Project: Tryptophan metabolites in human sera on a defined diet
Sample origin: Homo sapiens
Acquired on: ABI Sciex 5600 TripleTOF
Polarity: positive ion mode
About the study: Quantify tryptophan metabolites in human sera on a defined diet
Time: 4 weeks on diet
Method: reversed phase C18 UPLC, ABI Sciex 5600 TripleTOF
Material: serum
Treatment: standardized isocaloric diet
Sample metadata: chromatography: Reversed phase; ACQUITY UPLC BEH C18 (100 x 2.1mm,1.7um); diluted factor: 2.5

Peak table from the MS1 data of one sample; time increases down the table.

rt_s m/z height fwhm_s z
393 147.128 8.6e1 71 -
396 145.062 3.2e2 14 -
396 115.098 1.2e2 21 -
396 181.952 1.0e2 14 -
398 195.933 5.7e2 48 -
398 125.108 4.7e2 7 -
398 193.105 3.3e2 14 -
398 149.073 1.7e2 18 -
398 107.058 1.2e2 11 -
398 275.921 8.2e1 28 -
398 108.054 7.8e1 39 -
398 68.998 6.3e1 103 -
398 56.015 4.8e1 32 -
398 75.951 4.5e1 14 -
400 259.184 8.0e2 14 -
400 241.171 7.3e2 16 -
400 236.194 7.0e2 32 -
400 255.150 4.5e2 14 -
400 236.966 3.6e2 18 -
400 157.982 3.5e2 32 -
400 190.954 3.3e2 48 -
400 313.182 3.1e2 23 -
400 125.997 2.8e2 11 -
400 220.136 2.8e2 62 -
400 114.101 2.7e2 37 -
400 169.104 2.7e2 30 -
400 108.090 2.3e2 71 -
400 133.041 1.9e2 14 -
400 143.049 1.9e2 16 -
400 182.100 1.7e2 37 -
400 237.137 1.5e2 14 -
400 214.130 1.4e2 14 -
400 94.073 1.4e2 41 -
400 99.957 1.3e2 97 -
400 135.093 1.1e2 25 -
400 100.940 1.1e2 55 -
400 124.051 7.9e1 28 -
400 139.052 4.8e1 18 -
403 109.111 5.0e2 11 -
403 146.075 2.1e2 9 -
